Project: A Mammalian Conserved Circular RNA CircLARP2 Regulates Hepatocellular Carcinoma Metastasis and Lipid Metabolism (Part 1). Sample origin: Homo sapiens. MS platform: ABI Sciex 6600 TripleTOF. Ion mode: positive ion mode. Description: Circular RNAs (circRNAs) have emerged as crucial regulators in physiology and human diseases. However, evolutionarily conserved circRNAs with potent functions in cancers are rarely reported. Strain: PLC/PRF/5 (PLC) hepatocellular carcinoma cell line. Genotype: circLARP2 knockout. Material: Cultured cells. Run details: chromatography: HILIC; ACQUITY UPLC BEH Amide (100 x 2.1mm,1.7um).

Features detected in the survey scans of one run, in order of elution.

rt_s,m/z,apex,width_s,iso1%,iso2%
57,707.532,2.4e3,3,-,-
58,273.429,8.1e3,11,-,-
58,746.596,7.9e3,5,53,-
58,783.564,5.1e3,7,-,-
58,750.535,4.9e3,15,-,-
58,701.551,3.4e3,4,-,-
58,774.586,3.2e3,3,-,-
58,610.180,2.5e3,6,-,-
59,195.121,2.0e4,11,-,-
59,725.549,3.8e3,12,-,-
59,415.254,3.5e3,7,-,-
59,385.272,3.3e3,13,-,-
59,136.063,2.8e3,5,-,-
59,340.286,2.5e3,4,-,-
59,96.044,9.9e3,6,-,-
59,320.304,4.4e3,11,-,-
59,353.045,4.0e3,20,-,-
59,806.569,3.8e3,5,-,-
59,100.075,3.3e3,23,-,-
59,577.509,2.6e3,9,-,-
59,340.292,2.6e3,21,-,-
60,122.678,1.1e4,7,13,-
60,111.091,4.2e3,28,-,-
60,230.247,3.9e3,23,-,-
60,818.592,2.7e3,10,-,-
60,756.543,2.5e3,7,-,-
61,78.033,1.5e4,7,8,-
61,106.028,8.4e3,7,-,-
61,285.096,5.7e3,13,-,-
61,744.549,5.6e3,4,-,-
61,718.565,4.9e3,23,51,-
61,105.043,4.3e3,7,-,-
61,766.565,3.7e3,18,-,-
61,196.125,2.7e3,9,-,-
61,770.607,2.6e3,13,-,-
61,258.278,1.3e4,17,-,-
61,339.285,7.3e3,3,-,-
61,147.076,6.2e3,9,-,-
61,192.157,5.2e3,8,-,-
61,223.140,4.7e3,11,-,-
61,701.560,3.4e3,8,-,-
61,768.582,3.0e3,15,-,-
61,287.313,2.4e3,9,-,-
61,297.189,2.4e3,9,-,-
62,151.095,7.1e3,9,-,-
62,173.076,6.0e3,4,-,-
62,345.228,5.2e3,11,-,-
62,325.242,3.9e3,7,-,-
62,705.587,3.7e3,5,38,-
62,766.532,3.7e3,6,-,-
62,314.342,2.8e3,12,-,-
62,89.059,2.7e3,17,-,-
62,241.152,2.5e3,13,-,-
62,219.130,2.4e3,5,-,-
62,284.326,2.3e3,6,-,-
63,259.280,4.2e3,7,-,-
63,707.536,3.2e3,13,-,-
63,675.534,2.8e3,14,-,-
63,244.261,2.6e3,23,-,-
63,245.100,2.5e3,7,-,-
63,763.584,2.4e3,9,-,-
63,201.160,1.5e4,7,21,-
63,262.235,8.3e3,5,-,-
63,339.290,6.0e3,7,-,-
63,149.020,4.7e3,5,-,-
63,156.136,3.2e3,6,-,-
63,297.097,2.7e3,5,-,-
63,807.578,2.4e3,9,-,-
63,182.093,2.4e3,7,-,-
64,201.158,1.8e4,10,-,-
64,242.285,3.3e3,13,-,-
64,377.041,3.0e3,3,-,-
64,157.074,2.8e3,23,-,-
64,230.244,2.7e3,6,-,-
64,577.519,2.3e3,4,-,-
65,184.132,1.1e4,9,10,-
65,139.110,2.5e3,15,-,-
65,146.059,2.8e3,23,-,-
65,136.059,2.7e3,7,-,-
65,265.107,2.6e3,21,-,-
66,102.054,1.5e4,11,8,-
66,354.333,4.3e3,5,-,-
66,248.248,2.5e3,11,-,-
67,60.044,6.9e3,11,-,-
67,406.353,2.8e3,9,-,-
67,261.128,1.2e4,8,16,-
67,400.378,5.5e3,9,31,-
67,256.173,5.1e3,15,-,-
67,221.093,2.5e3,7,-,-
68,400.374,5.9e3,7,29,-
68,277.103,3.3e3,16,-,-
68,145.074,2.4e3,7,-,-
69,133.085,1.2e4,19,-,-
69,177.111,8.1e3,22,14,-
69,402.392,5.0e3,7,29,-
69,404.333,2.4e3,9,-,-
69,173.071,3.5e3,9,-,-
69,329.315,3.4e3,7,-,-
69,321.128,3.0e3,11,-,-
69,270.313,2.8e3,18,-,-
69,773.584,2.6e3,33,-,-
69,296.137,2.5e3,4,-,-
70,291.273,9.4e3,10,-,-
70,160.043,5.7e3,17,-,-
70,398.433,3.9e3,4,-,-
70,406.347,2.5e3,10,-,-
70,279.159,2.3e3,6,-,-
71,357.062,1.1e4,26,-,-
71,520.335,2.4e3,13,-,-
71,301.370,5.7e3,7,-,-
71,259.283,2.6e3,15,-,-
72,703.564,1.4e4,7,-,-
72,125.071,5.8e3,9,-,-
72,735.561,2.7e3,19,-,-
73,305.155,1.3e4,17,-,-
73,285.177,5.7e3,11,-,-
73,418.385,3.3e3,10,-,-
73,98.024,3.1e3,8,-,-
73,702.551,3.1e3,15,-,-
73,219.213,3.8e3,8,-,-
73,740.513,3.7e3,5,-,-
73,89.070,2.9e3,8,-,-
73,183.077,2.4e3,42,-,-
74,291.269,1.0e4,19,-,-
74,349.181,7.6e3,5,-,-
75,289.296,6.3e3,8,-,-
75,218.088,5.0e3,9,-,-
75,477.306,2.4e3,6,-,-
75,70.065,1.9e4,12,-,-
75,301.203,9.6e3,13,-,-
75,745.580,5.3e3,8,-,-
75,277.283,4.8e3,8,-,-
75,772.579,3.6e3,14,-,-
75,798.532,3.4e3,27,-,-
75,724.517,2.6e3,7,-,-
76,432.277,1.7e4,10,-,-
76,256.265,1.0e4,10,-,-
76,321.130,4.0e3,4,-,-
76,792.587,3.8e3,18,-,-
76,221.091,3.6e3,18,-,-
76,772.614,3.5e3,5,57,-
76,766.528,2.6e3,3,-,-
77,273.424,1.5e4,8,-,-
77,390.355,9.3e3,4,19,-
77,746.598,7.2e3,5,66,24
77,146.058,3.4e3,27,-,-
77,716.513,3.1e3,4,-,-
77,166.097,2.8e3,7,-,-
77,242.280,2.7e3,5,-,-
77,526.426,2.7e3,6,-,-
77,341.306,4.8e3,9,-,-
77,675.539,3.9e3,16,-,-
77,306.157,2.8e3,16,-,-
77,348.332,2.4e3,9,-,-
77,255.156,2.4e3,4,-,-
78,158.061,5.2e3,25,-,-
78,296.253,5.2e3,6,-,-
78,718.530,4.1e3,8,52,-
78,749.526,3.8e3,27,-,-
78,818.592,2.6e3,10,-,-
78,272.256,2.5e3,7,-,-
78,610.177,2.5e3,20,-,-
78,288.255,2.5e3,10,-,-
78,372.346,2.4e3,15,-,-
78,233.172,7.4e3,55,-,-
78,763.588,4.4e3,13,-,-
78,577.514,3.5e3,7,-,-
78,385.267,3.3e3,8,-,-
78,221.150,3.3e3,11,-,-
78,814.620,2.6e3,5,-,-
79,219.216,6.4e3,6,-,-
79,173.070,4.0e3,45,-,-
79,364.258,3.1e3,32,-,-
79,255.158,2.3e3,14,-,-
80,339.344,7.4e3,34,-,-
80,317.318,5.2e3,7,-,-
80,111.090,4.3e3,38,-,-
80,365.158,3.6e3,14,-,-
80,296.136,3.3e3,9,-,-
80,399.024,3.0e3,22,-,-
80,192.158,2.8e3,7,-,-
80,720.546,2.7e3,16,-,-
80,702.562,2.4e3,5,-,-
80,259.279,2.4e3,19,-,-
80,260.256,5.1e3,7,-,-
80,603.525,4.5e3,9,-,-
80,108.055,3.5e3,7,-,-
80,245.480,2.4e3,8,-,-
81,211.107,9.0e3,5,-,-
81,80.048,4.0e3,11,-,-
81,81.033,3.0e3,14,-,-
82,228.232,3.2e3,5,-,-
82,221.137,2.6e3,12,-,-
83,285.095,5.5e3,23,-,-
83,706.539,5.4e3,7,-,-
83,113.033,3.1e3,7,-,-
83,768.547,2.8e3,7,-,-
83,245.483,2.4e3,7,-,-
84,108.054,3.2e3,43,-,-
84,207.121,2.6e3,3,-,-
